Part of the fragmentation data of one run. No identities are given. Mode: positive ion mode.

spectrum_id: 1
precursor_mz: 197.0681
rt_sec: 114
peak_mz: [113.939,120.034,132.084,133.078,135.081,137.038,140.046,153.101,167.086,174.973,178.122,179.087,183.050,197.069]
y: [41,65,54,80,74,67,184,33,48,33,63,175,45,999]

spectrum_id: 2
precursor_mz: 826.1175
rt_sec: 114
peak_mz: [146.063,188.069,205.098,291.939,349.961,393.975,411.990,540.007,558.008,601.724,621.971,622.028,623.031,666.118]
y: [97,490,299,91,110,114,64,121,98,66,78,999,267,76]

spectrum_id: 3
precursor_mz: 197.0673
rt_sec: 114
peak_mz: [101.944,121.077,133.074,136.063,136.083,140.048,153.101,158.060,161.073,163.043,169.091,179.086,182.041,197.068]
y: [28,49,51,31,32,221,41,42,122,41,31,233,37,999]

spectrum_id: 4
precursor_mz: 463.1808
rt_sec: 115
peak_mz: [137.067,167.098,204.097,217.101,225.038,243.098,286.136,296.136,343.106,365.161,384.992,397.168,446.196,463.177]
y: [79,94,88,91,85,82,91,79,85,104,82,97,82,999]

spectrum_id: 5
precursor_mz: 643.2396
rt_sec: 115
peak_mz: [314.046,331.119,353.956,397.968,463.175,518.010,531.993,540.207,547.803,602.011,613.580,641.003,641.730,643.242]
y: [128,222,112,81,159,122,144,78,115,87,91,269,87,999]

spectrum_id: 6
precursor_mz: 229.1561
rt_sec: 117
peak_mz: [86.096,87.102,113.083,116.036,116.072,117.073,128.950,149.130,178.070,193.128,204.974,207.075,209.081,211.100]
y: [264,71,68,88,999,76,64,68,83,98,134,88,73,78]

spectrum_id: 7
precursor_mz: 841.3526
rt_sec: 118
peak_mz: [85.031,97.028,113.063,143.070,145.052,155.074,157.091,185.082,203.091,218.074,221.101,222.105,279.142,383.151]
y: [146,287,157,915,125,234,114,266,999,134,753,109,248,380]

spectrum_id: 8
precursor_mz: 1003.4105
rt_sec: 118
peak_mz: [113.061,117.057,143.071,145.049,173.084,185.083,203.094,221.103,383.152,384.168,441.156,441.205,442.196,651.659]
y: [184,140,999,131,128,384,524,737,548,285,111,338,117,99]

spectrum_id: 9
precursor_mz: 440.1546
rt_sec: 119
peak_mz: [109.030,123.055,143.071,185.092,197.130,202.118,206.082,278.059,301.088,337.080,359.130,397.241,438.151,440.158]
y: [92,86,153,101,86,92,138,95,225,127,92,95,167,999]

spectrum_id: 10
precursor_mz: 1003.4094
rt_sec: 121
peak_mz: [85.026,143.072,203.092,204.105,221.103,222.099,279.146,325.122,383.156,384.153,441.190,464.555,545.221,603.262]
y: [111,999,988,114,623,105,111,125,751,131,185,111,230,182]

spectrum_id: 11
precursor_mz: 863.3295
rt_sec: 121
peak_mz: [144.077,227.087,239.088,239.126,262.070,361.157,400.123,423.158,555.753,636.165,679.048,681.887,686.877,863.335]
y: [81,64,66,60,60,66,75,127,64,70,64,66,64,999]

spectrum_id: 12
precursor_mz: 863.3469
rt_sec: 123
peak_mz: [143.076,201.004,259.050,314.995,328.045,441.199,481.190,486.938,540.013,562.011,562.703,643.242,849.276,861.314]
y: [371,256,283,239,265,327,327,301,459,247,318,999,283,301]

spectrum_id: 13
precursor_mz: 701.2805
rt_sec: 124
peak_mz: [143.067,181.898,211.026,387.110,407.113,432.990,481.177,482.221,521.223,522.206,597.413,609.441,685.220,701.275]
y: [80,77,83,80,117,99,130,93,85,83,88,91,107,999]

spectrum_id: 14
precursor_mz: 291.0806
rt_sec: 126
peak_mz: [175.140,177.046,182.082,187.029,195.014,196.108,216.112,231.085,246.919,266.083,273.131,275.148,289.089,289.174]
y: [77,108,137,99,77,77,79,137,77,99,77,89,999,144]

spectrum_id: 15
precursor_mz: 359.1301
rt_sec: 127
peak_mz: [107.082,129.053,143.066,177.064,199.025,201.091,248.119,269.098,298.073,329.122,335.651,350.118,357.241,359.130]
y: [101,87,84,258,90,93,140,362,135,118,95,208,157,999]

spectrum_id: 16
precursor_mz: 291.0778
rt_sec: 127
peak_mz: [84.044,85.047,134.057,180.106,201.106,212.167,215.071,215.117,219.065,228.106,230.102,232.091,276.078,289.090]
y: [74,84,72,77,100,87,82,72,77,87,77,118,74,999]

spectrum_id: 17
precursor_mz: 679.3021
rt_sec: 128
peak_mz: [97.033,113.061,143.070,144.077,145.050,185.081,203.094,204.092,221.103,222.110,243.125,279.145,383.158,384.166]
y: [208,249,999,115,109,323,810,197,648,139,107,709,169,112]

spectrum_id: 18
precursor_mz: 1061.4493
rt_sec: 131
peak_mz: [113.060,143.072,185.082,203.091,221.103,279.146,280.144,383.155,441.195,546.217,603.253,662.307,765.307,863.328]
y: [197,763,410,454,999,500,124,626,303,130,145,143,130,130]

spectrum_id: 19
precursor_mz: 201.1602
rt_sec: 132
peak_mz: [86.099,101.057,116.070,128.111,134.140,142.119,142.142,145.133,153.957,159.153,175.124,183.152,187.117,201.162]
y: [110,31,35,100,29,74,35,359,34,179,31,77,35,999]

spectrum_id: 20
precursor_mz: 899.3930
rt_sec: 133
peak_mz: [127.041,143.070,155.072,185.084,203.093,221.098,279.144,280.148,294.988,321.104,401.018,405.129,499.244,818.244]
y: [198,510,114,381,465,343,999,246,132,153,125,121,191,114]

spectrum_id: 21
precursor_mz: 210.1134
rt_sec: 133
peak_mz: [96.044,103.078,109.103,110.062,116.067,147.094,161.055,161.131,166.108,193.084,210.115]
y: [57,52,46,68,82,65,71,49,120,71,999]

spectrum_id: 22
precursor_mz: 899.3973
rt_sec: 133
peak_mz: [97.027,113.060,127.083,143.071,155.070,185.081,203.090,221.105,279.143,337.197,441.196,552.830,622.024,626.231]
y: [123,106,108,799,170,625,495,369,999,96,204,89,96,106]

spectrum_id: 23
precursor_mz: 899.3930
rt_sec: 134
peak_mz: [113.066,143.071,145.050,155.072,162.076,167.074,185.080,203.091,221.101,279.146,280.145,383.148,441.192,499.223]
y: [194,690,142,152,136,170,446,805,535,999,283,210,184,105]

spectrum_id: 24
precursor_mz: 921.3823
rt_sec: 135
peak_mz: [97.030,143.073,233.018,279.141,405.107,539.203,643.252,646.041,707.749,735.037,759.237,879.413,911.598,921.382]
y: [115,168,122,115,108,151,131,112,115,135,122,125,138,999]

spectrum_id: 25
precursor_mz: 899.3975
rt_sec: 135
peak_mz: [113.063,127.037,143.072,145.050,155.071,185.082,186.084,203.094,221.103,279.142,383.151,384.172,441.197,499.239]
y: [294,108,999,106,263,423,224,421,547,879,191,131,226,112]

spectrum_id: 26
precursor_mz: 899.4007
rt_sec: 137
peak_mz: [85.028,97.027,127.037,143.072,155.071,185.086,203.094,204.096,221.102,279.143,280.152,441.195,500.238,516.196]
y: [283,174,140,999,295,271,295,149,734,807,317,417,165,146]

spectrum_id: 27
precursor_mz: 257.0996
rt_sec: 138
peak_mz: [89.066,160.063,161.066,166.118,185.132,187.031,194.080,207.027,212.232,223.116,229.189,241.076,257.101]
y: [96,54,77,47,88,45,60,43,47,58,39,60,999]

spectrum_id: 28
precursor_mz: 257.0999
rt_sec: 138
peak_mz: [122.063,142.125,153.084,176.089,184.156,189.043,195.121,197.085,211.045,222.074,235.050,239.148,248.176,257.100]
y: [66,80,74,70,62,78,83,74,72,95,101,70,80,999]

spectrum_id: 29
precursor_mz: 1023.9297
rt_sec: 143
peak_mz: [143.072,145.046,203.092,221.103,231.118,279.147,289.092,303.154,383.149,441.198,443.207,480.959,654.862,665.371]
y: [999,175,429,479,142,223,108,118,118,179,172,111,111,125]

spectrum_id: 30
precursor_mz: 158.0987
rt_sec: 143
peak_mz: [113.966,114.972,116.977,117.934,125.005,128.056,130.061,131.070,143.074,146.962,158.096]
y: [39,59,70,59,41,57,41,109,273,57,999]

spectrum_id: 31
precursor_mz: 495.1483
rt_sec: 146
peak_mz: [155.068,177.018,179.107,186.087,262.051,263.089,305.097,375.201,376.206,413.128,417.052,425.115,489.090,495.150]
y: [73,78,73,198,75,95,89,271,75,89,95,78,78,999]

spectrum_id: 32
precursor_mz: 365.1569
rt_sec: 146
peak_mz: [168.062,182.082,216.033,216.073,244.077,245.102,320.012,363.163,365.160]
y: [25,25,21,21,20,22,29,999,429]

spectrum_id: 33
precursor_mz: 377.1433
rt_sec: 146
peak_mz: [127.095,133.105,139.061,153.125,168.095,181.056,199.145,202.132,211.132,312.878,315.053,319.141,375.167,377.140]
y: [64,61,70,61,64,68,61,86,61,86,91,109,114,999]

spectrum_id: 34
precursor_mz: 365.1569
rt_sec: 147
peak_mz: [305.157,363.164,365.157]
y: [60,999,577]

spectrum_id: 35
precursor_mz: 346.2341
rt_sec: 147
peak_mz: [89.061,90.063,133.087,134.089,177.113,178.116,221.138,239.150,283.177,327.202,328.205,329.208,344.229]
y: [440,23,412,48,180,26,46,32,52,999,290,41,70]

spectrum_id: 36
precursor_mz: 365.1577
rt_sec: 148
peak_mz: [305.157,363.163,365.159]
y: [72,999,206]

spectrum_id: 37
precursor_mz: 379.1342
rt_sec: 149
peak_mz: [118.001,204.176,211.143,221.069,251.076,277.100,286.074,295.106,298.152,319.141,320.143,321.125,377.143,379.134]
y: [49,42,37,46,55,71,39,36,51,190,38,46,999,981]

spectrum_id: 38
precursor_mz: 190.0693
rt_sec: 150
peak_mz: [107.048,128.986,139.051,148.057,152.060,153.121,161.044,161.065,163.029,166.083,167.974,168.054,174.105,190.066]
y: [62,77,160,96,96,117,92,194,102,86,96,68,59,999]

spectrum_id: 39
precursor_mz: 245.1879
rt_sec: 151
peak_mz: [86.098,87.100,95.014,112.078,133.107,154.126,187.066,199.185,203.876,205.099,221.162,227.089,243.087,245.186]
y: [999,144,57,67,72,72,63,187,52,44,70,48,74,305]

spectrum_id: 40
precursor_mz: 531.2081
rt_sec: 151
peak_mz: [152.036,223.140,285.095,290.158,324.713,342.111,349.196,432.232,437.194,437.237,438.249,453.220,520.215,531.207]
y: [94,86,94,88,110,155,88,88,168,999,221,110,108,185]

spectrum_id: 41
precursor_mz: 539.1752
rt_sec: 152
peak_mz: [131.088,220.092,237.045,257.119,313.186,346.173,396.970,402.144,412.196,488.945,522.043,525.139,537.250,539.175]
y: [69,71,65,57,61,65,61,69,81,67,57,65,104,999]

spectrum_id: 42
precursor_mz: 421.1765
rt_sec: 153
peak_mz: [139.042,165.056,194.040,199.174,216.096,243.097,271.012,314.162,332.077,347.810,354.062,355.129,404.212,419.091]
y: [516,551,500,603,620,568,585,585,775,568,844,551,999,516]

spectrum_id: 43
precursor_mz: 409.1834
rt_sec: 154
peak_mz: [233.066,277.093,406.217,407.099,407.190,409.184]
y: [21,25,26,23,999,774]

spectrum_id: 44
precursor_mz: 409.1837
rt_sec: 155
peak_mz: [349.186,407.189,409.184]
y: [51,999,869]

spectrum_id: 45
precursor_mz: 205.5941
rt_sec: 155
peak_mz: [119.036,126.044,129.053,129.101,139.052,145.020,148.057,152.061,159.122,161.065,163.029,174.073,183.078,193.027]
y: [53,129,50,53,211,50,74,71,71,725,245,71,999,39]

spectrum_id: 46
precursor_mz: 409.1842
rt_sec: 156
peak_mz: [349.184,350.186,407.189,409.184]
y: [121,23,999,291]

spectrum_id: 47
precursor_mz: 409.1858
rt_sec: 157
peak_mz: [349.185,407.189,409.186]
y: [115,999,88]

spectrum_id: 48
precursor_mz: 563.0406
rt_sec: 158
peak_mz: [125.060,156.011,160.880,246.119,271.034,292.957,293.016,294.019,295.007,311.024,324.087,425.126,481.269,482.264]
y: [32,74,29,31,95,33,999,145,46,71,27,30,215,50]

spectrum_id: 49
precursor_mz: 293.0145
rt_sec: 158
peak_mz: [115.053,161.983,165.054,175.082,176.080,193.135,207.139,226.091,242.151,259.093,271.080,283.117,290.188,293.017]
y: [65,73,75,81,83,94,70,68,91,86,65,101,68,999]

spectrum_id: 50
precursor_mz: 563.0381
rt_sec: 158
peak_mz: [131.036,271.035,284.117,293.014,294.013,295.014,311.025,312.027,468.768,481.268,482.263,483.262,514.064,560.234]
y: [32,96,35,999,147,119,66,35,33,216,47,42,31,49]

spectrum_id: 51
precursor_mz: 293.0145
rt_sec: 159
peak_mz: [93.071,95.051,107.050,134.059,155.985,183.071,184.904,185.165,199.094,203.072,247.194,248.189,282.126,293.014]
y: [52,52,65,87,55,60,57,55,59,79,65,54,55,999]

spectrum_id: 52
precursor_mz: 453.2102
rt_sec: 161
peak_mz: [363.161,364.175,375.196,407.189,410.130,448.238,449.295,451.154,451.215,453.210]
y: [17,16,22,30,17,15,30,26,757,999]

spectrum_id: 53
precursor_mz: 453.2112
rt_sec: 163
peak_mz: [393.209,394.213,451.216,453.212]
y: [119,28,999,300]

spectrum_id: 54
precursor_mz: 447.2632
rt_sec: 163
peak_mz: [87.046,89.060,103.040,131.071,133.087,147.066,175.097,177.114,191.093,235.122,393.207,429.234,430.236,447.264]
y: [66,269,347,82,239,124,58,125,76,54,96,999,197,106]

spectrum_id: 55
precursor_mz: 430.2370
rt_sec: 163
peak_mz: [87.045,89.060,103.040,133.087,134.089,177.113,221.139,265.165,327.204,371.226,415.254,416.258]
y: [25,452,41,429,23,174,50,28,29,33,999,120]

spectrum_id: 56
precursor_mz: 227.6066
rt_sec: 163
peak_mz: [126.048,139.052,161.067,162.061,163.026,174.074,181.042,181.952,183.079,189.043,205.025,205.090,207.057,207.089]
y: [235,566,535,199,319,439,187,331,849,638,217,999,367,193]

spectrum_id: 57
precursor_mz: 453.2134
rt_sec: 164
peak_mz: [393.212,394.212,451.215,453.214]
y: [131,24,999,110]

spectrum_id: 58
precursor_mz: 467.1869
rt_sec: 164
peak_mz: [145.020,156.093,183.092,225.075,325.104,334.044,349.189,390.999,407.190,408.189,409.204,465.106,465.196,467.186]
y: [45,42,49,44,55,38,47,37,129,45,43,38,999,877]

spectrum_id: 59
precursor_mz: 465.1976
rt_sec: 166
peak_mz: [77.056,87.042,156.083,188.073,282.117,286.120,339.215,343.197,353.214,371.228,407.182,462.291,463.205,465.194]
y: [39,59,66,39,47,52,51,40,41,72,76,41,42,999]

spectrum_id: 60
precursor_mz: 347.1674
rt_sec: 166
peak_mz: [112.025,120.087,150.082,153.101,155.111,163.087,187.144,255.094,280.022,302.112,308.067,324.159,345.151,347.167]
y: [72,72,101,74,87,72,112,85,83,83,72,76,233,999]

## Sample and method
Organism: Homo sapiens
MS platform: maXis impact HD
Material: stool (fecal swab)
Method: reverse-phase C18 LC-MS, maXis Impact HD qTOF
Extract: 90% ethanol-water
Project: American Gut Phase 1 - Metabolomics
Tags: human, stool, fecal, metabolome
